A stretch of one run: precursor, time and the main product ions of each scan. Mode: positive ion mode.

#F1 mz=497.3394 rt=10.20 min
- > 33 %: 429.3487, 478.5121, 479.4438, 480.5113, 495.4560
- 8–33 %: 283.1545, 437.3410, 459.4181, 460.4556, 477.4523, 481.5812
- ≤ 8 %: 125.1223, 197.1901, 269.1721, 335.2177, 363.1053, 419.3166, 430.3778, 441.4087, 463.4429, 469.3765, 486.6505

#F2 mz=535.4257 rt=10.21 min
- > 33 %: 133.1095, 177.1243, 283.2068, 341.3034
- 8–33 %: 221.1060, 265.2366, 284.2727, 342.3529, 385.2714, 447.4575, 491.5069
- ≤ 8 %: 195.1939, 239.2550, 253.1732, 386.4225, 448.5037, 492.5602

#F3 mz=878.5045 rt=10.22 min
- > 33 %: 241.0477, 327.0622, 413.0024, 431.2259, 498.9006, 517.1910, 584.9366, 603.1883, 671.0823, 689.2936, 756.8707, 775.2247, 861.2031, 862.1780
- 8–33 %: 326.3857, 345.2777, 412.1545, 499.9969, 518.2451, 670.4369, 672.0433, 842.9726

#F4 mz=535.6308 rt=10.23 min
- > 33 %: 133.1031, 283.2243, 341.3609
- 8–33 %: 221.1137, 265.2386, 284.2323, 385.3483, 447.5043, 491.5238
- ≤ 8 %: 195.1453, 239.2109, 386.3461, 448.4414, 492.5572, 533.4672

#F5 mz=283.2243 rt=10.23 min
- > 33 %: 133.0550, 177.1492
- 8–33 %: 195.1625, 239.2743, 265.1761
- ≤ 8 %: 178.1397, 221.2522, 240.2667

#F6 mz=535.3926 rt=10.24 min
- > 33 %: 133.0967, 283.1941, 341.3694
- 8–33 %: 177.1385, 221.2625, 265.2361, 284.2102, 342.3206, 385.3205, 386.4594, 447.4941, 491.4951
- ≤ 8 %: 195.2471, 239.1992, 253.1747, 297.2218, 492.5467

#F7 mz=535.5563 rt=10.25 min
- > 33 %: 133.0796, 177.2064, 283.2062, 341.3448
- 8–33 %: 221.2654, 265.1362, 284.1679, 297.3283, 342.3796, 385.2723, 447.4798, 491.4404
- ≤ 8 %: 239.1843, 386.4100, 448.4870, 492.5344, 533.4944

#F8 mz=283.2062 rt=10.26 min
- > 33 %: 177.1800
- 8–33 %: 195.2130, 239.0954, 265.2590
- ≤ 8 %: 178.2106, 196.2531

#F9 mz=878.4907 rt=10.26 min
- > 33 %: 326.9672, 412.8600, 431.1543, 498.9632, 517.1375, 585.0201, 603.2326, 671.0086, 689.1915, 756.9656, 775.3045, 861.2141
- 8–33 %: 240.9480, 345.1685, 500.0157, 518.2423, 586.1174, 670.3726, 672.0226, 757.9696, 843.0591, 862.2351

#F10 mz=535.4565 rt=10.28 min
- > 33 %: 177.2249, 283.1989, 341.3567
- 8–33 %: 221.1667, 265.2354, 284.1868, 297.2371, 385.2452, 386.3988, 447.4676, 491.4986
- ≤ 8 %: 195.2261, 239.2018, 253.2104, 448.4608, 492.5855

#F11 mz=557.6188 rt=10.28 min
- > 33 %: 538.4946
- 8–33 %: 537.4459, 539.4934, 555.5035
- ≤ 8 %: 541.5596

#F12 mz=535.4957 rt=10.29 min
- > 33 %: 133.1114, 177.2133, 283.2654, 341.2474
- 8–33 %: 221.1498, 265.2389, 284.2933, 297.3486, 342.2895, 385.3080, 447.4017, 491.4753
- ≤ 8 %: 239.2610, 253.2371, 386.3210, 448.4578

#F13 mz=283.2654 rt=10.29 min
- > 33 %: 89.1201, 177.0597
- 8–33 %: 195.2357, 221.1426
- ≤ 8 %: 239.2370, 265.2880

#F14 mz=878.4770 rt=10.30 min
- > 33 %: 240.9183, 326.9474, 412.8499, 431.2932, 499.2772, 517.2651, 584.8633, 603.3144, 670.9664, 689.3334, 756.9820, 775.2230, 861.1909, 862.1766
- 8–33 %: 345.2366, 497.9865, 498.5986, 586.0104, 671.9736, 758.1879, 842.9883, 860.4838

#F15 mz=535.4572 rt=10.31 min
- > 33 %: 133.1301, 283.1982, 341.2673
- 8–33 %: 177.1338, 221.1980, 284.2791, 342.3638, 385.3565, 447.4582, 491.4868
- ≤ 8 %: 195.1945, 239.2982, 253.2583, 265.2910, 386.3738, 448.5073, 492.5945

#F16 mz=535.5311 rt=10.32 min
- > 33 %: 133.1169, 283.2640, 341.2440
- 8–33 %: 177.1942, 221.1136, 265.2798, 284.2765, 342.3859, 385.3175, 447.4198, 491.4442
- ≤ 8 %: 178.2299, 195.2488, 239.2095, 386.3731, 492.4621

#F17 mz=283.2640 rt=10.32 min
- > 33 %: 133.1466
- 8–33 %: 195.1713, 221.1704, 239.2168, 265.2815

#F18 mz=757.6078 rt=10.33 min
- > 33 %: 443.3260, 657.6084, 671.5318
- 8–33 %: 315.3451, 429.3322, 457.4230, 571.4326, 653.4049, 658.5453, 672.4822
- ≤ 8 %: 215.2363, 229.1870, 297.3138, 425.3692, 444.4202, 511.3794, 525.5576, 529.5013, 543.3774, 739.5228

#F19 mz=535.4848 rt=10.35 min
- > 33 %: 133.0964, 177.0923, 283.2634, 341.3043
- 8–33 %: 221.1967, 265.2112, 284.3115, 342.3884, 385.2936, 447.4092, 491.5047
- ≤ 8 %: 239.2830, 253.2307, 297.2918, 386.3144, 448.4454, 492.5547

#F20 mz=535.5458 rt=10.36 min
- > 33 %: 177.1444, 283.2065, 341.2931
- 8–33 %: 221.1958, 265.2122, 284.2359, 297.3441, 342.3581, 385.4047, 447.4605, 491.5170
- ≤ 8 %: 195.1724, 253.2499, 386.3689, 448.5262, 492.4784

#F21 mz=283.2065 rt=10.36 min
- > 33 %: 89.1245, 133.0755, 177.1703
- 8–33 %: 178.1779, 195.1633, 239.2471, 265.3192

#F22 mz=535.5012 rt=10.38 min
- > 33 %: 133.1034, 283.2118, 341.2386
- 8–33 %: 221.2293, 265.3069, 284.3322, 342.3512, 385.3510, 386.3885, 447.3963, 491.4974
- ≤ 8 %: 253.2694, 448.4112, 492.5340

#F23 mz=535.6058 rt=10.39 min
- > 33 %: 133.0959, 177.1490, 283.2178, 341.3270
- 8–33 %: 221.2035, 265.2249, 284.1844, 297.2951, 342.3720, 385.3112, 447.4663, 491.5650
- ≤ 8 %: 195.2389, 239.2359, 253.2812, 386.4341, 448.4721, 492.5108

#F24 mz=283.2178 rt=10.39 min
- > 33 %: 177.1416
- 8–33 %: 178.1435
- ≤ 8 %: 134.1300, 221.1899

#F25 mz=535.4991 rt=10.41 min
- > 33 %: 133.1347, 283.2339, 341.3222
- 8–33 %: 177.2224, 221.2009, 265.1340, 284.2448, 297.3251, 385.2338, 386.3717, 447.4858, 491.4671
- ≤ 8 %: 195.1684, 239.2562, 253.1359, 448.4472, 492.6684

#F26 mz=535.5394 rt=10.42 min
- > 33 %: 133.1271, 283.2403, 341.3429
- 8–33 %: 221.2139, 265.2708, 284.2798, 385.2810, 386.3716, 447.4630, 491.5185
- ≤ 8 %: 195.2464, 239.2414, 297.2836, 448.5331, 492.5925

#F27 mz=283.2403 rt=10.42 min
- > 33 %: 177.1923
- 8–33 %: 177.9922, 195.1046, 221.2422, 239.2477, 265.2971
- ≤ 8 %: 90.1128, 134.1547, 240.1032

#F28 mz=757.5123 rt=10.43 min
- > 33 %: 443.3530, 657.4833, 671.4455
- 8–33 %: 315.3185, 429.4213, 571.3878, 653.5329, 658.5515, 672.4935, 739.6183
- ≤ 8 %: 215.1729, 229.2702, 297.3274, 425.4360, 439.3962, 444.4587, 457.4205, 511.5637, 525.4581, 529.5299, 543.5150, 585.3610

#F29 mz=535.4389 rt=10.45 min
- > 33 %: 177.2218, 283.2108, 341.3391
- 8–33 %: 221.1813, 284.2021, 385.3287, 447.4298, 491.4787
- ≤ 8 %: 178.1720, 195.2415, 239.2625, 253.2750, 265.2630, 297.3649, 386.3599, 448.4998

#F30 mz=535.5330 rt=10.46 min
- > 33 %: 133.0941, 177.1653, 283.2304, 341.3444
- 8–33 %: 221.1843, 265.2277, 284.2972, 385.3163, 447.3792, 491.4975
- ≤ 8 %: 178.1746, 195.2445, 239.0829, 297.2998, 386.4287, 448.4123, 492.5584

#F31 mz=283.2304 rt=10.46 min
- > 33 %: 89.1065, 133.0874, 177.1464
- 8–33 %: 195.1384, 239.1511, 265.2622
- ≤ 8 %: 134.0820, 221.0180

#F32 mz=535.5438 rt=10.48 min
- > 33 %: 177.1610, 283.1958, 341.3053
- 8–33 %: 221.1746, 284.2687, 342.3774, 385.3173, 447.4244, 491.4854
- ≤ 8 %: 195.2114, 239.2448, 253.2485, 265.2158, 297.3022, 386.3700, 448.3916

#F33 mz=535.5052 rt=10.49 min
- > 33 %: 133.1333, 283.2486, 341.2895
- 8–33 %: 177.1848, 221.0678, 265.2493, 284.3483, 342.3841, 385.2447, 447.4780, 491.4560
- ≤ 8 %: 195.2312, 239.1939, 386.3846, 448.4876, 492.5183

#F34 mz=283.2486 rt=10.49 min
- > 33 %: 89.0798, 133.0815, 177.1178
- 8–33 %: 221.2208, 239.2484
- ≤ 8 %: 178.0271, 265.3030

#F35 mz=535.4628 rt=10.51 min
- > 33 %: 133.1352, 283.2505, 341.3124
- 8–33 %: 177.2252, 221.1878, 265.1234, 284.3069, 342.4003, 385.2541, 447.4434, 491.4599
- ≤ 8 %: 195.1236, 239.1710, 297.3601, 386.4014, 448.5090, 492.5707

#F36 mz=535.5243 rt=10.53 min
- > 33 %: 133.1075, 283.2400, 341.3045
- 8–33 %: 221.2721, 265.2731, 284.3161, 342.3716, 385.3235, 447.3842, 491.5110
- ≤ 8 %: 134.1608, 178.0908, 239.2367, 253.2441, 297.2941, 386.4066, 448.5499, 492.5966

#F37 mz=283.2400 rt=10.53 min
- > 33 %: 133.1130, 177.1717
- 8–33 %: 195.2060, 239.2928
- ≤ 8 %: 134.0929, 178.2175, 221.2652, 265.2314

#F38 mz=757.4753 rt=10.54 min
- > 33 %: 443.3188, 657.5018, 671.4728
- 8–33 %: 315.3732, 457.3810, 653.4026, 672.5096
- ≤ 8 %: 215.1915, 229.2460, 297.3139, 425.4161, 429.3117, 439.4338, 444.4330, 511.5145, 529.5119, 543.5252, 571.4504, 658.4785, 739.5777

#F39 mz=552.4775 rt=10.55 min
- > 33 %: 535.5058
- 8–33 %: 533.5378, 536.4922

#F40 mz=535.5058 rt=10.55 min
- > 33 %: 133.0728, 177.1436, 283.2004, 341.3309
- 8–33 %: 221.1639, 284.2362, 342.4134, 385.2995, 447.4600
- ≤ 8 %: 195.2296, 239.1960, 253.2027, 265.1295, 297.3501, 339.3408, 386.4378, 492.5471

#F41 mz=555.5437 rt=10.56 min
- > 33 %: 537.5001, 538.4164

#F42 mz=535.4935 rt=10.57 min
- > 33 %: 133.1723, 283.1676, 341.2545
- 8–33 %: 177.1284, 221.1638, 265.3170, 284.3224, 297.2595, 342.2959, 385.3689, 447.3878, 491.5487
- ≤ 8 %: 195.2077, 239.2317, 253.2313, 339.3004, 383.3216, 386.3718, 448.4581, 492.4932, 533.4502

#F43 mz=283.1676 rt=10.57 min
- > 33 %: 89.0957, 133.0896, 177.1438
- 8–33 %: 178.2133, 195.2121, 239.2582, 265.3343
- ≤ 8 %: 134.1767, 221.1947

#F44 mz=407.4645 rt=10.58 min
- > 33 %: 360.4002
- 8–33 %: 361.3747
- ≤ 8 %: 362.3348

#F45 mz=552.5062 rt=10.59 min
- > 33 %: 535.4467, 536.4791
- 8–33 %: 533.5422, 534.7414

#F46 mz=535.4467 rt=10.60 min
- > 33 %: 177.2254, 283.2787, 341.2682
- 8–33 %: 133.1076, 339.3018, 342.3601, 385.2268, 447.4380, 491.4330
- ≤ 8 %: 195.2307, 221.1965, 239.1716, 265.1611, 297.3332, 383.3558, 386.3661

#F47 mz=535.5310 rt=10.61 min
- > 33 %: 177.1758, 283.2442, 341.3658
- 8–33 %: 133.1431, 221.1628, 284.2685, 385.3666, 447.4154, 491.4879
- ≤ 8 %: 178.2249, 239.2765, 265.2326, 339.2961, 342.3887, 383.3450, 384.6652, 386.4641, 448.4539, 489.4540, 533.4536

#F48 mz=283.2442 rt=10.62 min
- > 33 %: 195.1108, 221.1434, 239.2424, 265.2542
- 8–33 %: 134.0367, 196.1657
- ≤ 8 %: 73.0844, 266.0777

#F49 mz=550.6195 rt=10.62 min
- > 33 %: 533.4652, 534.5772, 535.6077

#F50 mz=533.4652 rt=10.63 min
- > 33 %: 283.1783
- 8–33 %: 133.0912, 177.1256, 265.2598, 284.2979, 339.3257, 383.2756
- ≤ 8 %: 125.1653, 195.1750, 221.1411, 239.1556, 445.4229

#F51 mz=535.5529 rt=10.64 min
- > 33 %: 177.1942, 283.2459, 341.1787
- 8–33 %: 265.2311, 284.3560, 339.3659, 385.2917, 447.5119
- ≤ 8 %: 178.1379, 195.2083, 221.1909, 342.2823, 383.2429, 386.3685, 492.5163

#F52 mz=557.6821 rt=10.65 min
- > 33 %: 555.4954
- ≤ 8 %: 538.5685

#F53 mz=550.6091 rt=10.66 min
- > 33 %: 533.4217
- 8–33 %: 534.4568, 535.5047

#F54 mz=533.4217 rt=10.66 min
- > 33 %: 133.1449, 283.2487
- 8–33 %: 177.1117, 221.1366, 265.2186, 339.2280, 383.4253, 445.4096
- ≤ 8 %: 195.1580, 239.2410, 295.2369, 340.2751, 489.4861

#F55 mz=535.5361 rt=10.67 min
- > 33 %: 177.1186, 283.1677
- 8–33 %: 133.0872, 221.2510, 265.1763, 284.1849, 339.2883, 341.3780, 385.3049, 447.5052
- ≤ 8 %: 178.2160, 239.1372, 297.2142, 383.3936, 386.3578, 445.4885, 448.4645, 489.4799, 491.5113, 533.3741

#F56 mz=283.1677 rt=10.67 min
- > 33 %: 89.0882, 177.1416
- 8–33 %: 134.1400, 195.0627, 221.2222, 239.1287, 265.1320
- ≤ 8 %: 195.9863, 240.2254

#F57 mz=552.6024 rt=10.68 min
- > 33 %: 533.5411, 534.7360, 535.4910, 536.4681

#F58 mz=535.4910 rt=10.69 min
- > 33 %: 133.1675, 177.1508, 283.2785
- 8–33 %: 265.2506, 284.3297, 339.2546, 341.3700, 385.2280
- ≤ 8 %: 178.2301, 195.1417, 221.0731, 239.2867, 297.2690, 383.3076, 386.3863, 445.5238, 489.4909, 491.4881

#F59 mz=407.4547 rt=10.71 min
- > 33 %: 360.4400

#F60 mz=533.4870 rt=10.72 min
- > 33 %: 283.1751
- 8–33 %: 133.1410, 177.2298, 265.3029, 284.2790, 339.3468, 383.3649, 445.4634, 489.5025
- ≤ 8 %: 195.1736, 221.2754, 340.4009

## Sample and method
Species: Halalkaliarchaeum desulfuricum
Mass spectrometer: LTQ XL
Material: archaeal biomass lipid extract
Setting: hypersaline lake isolate
Title: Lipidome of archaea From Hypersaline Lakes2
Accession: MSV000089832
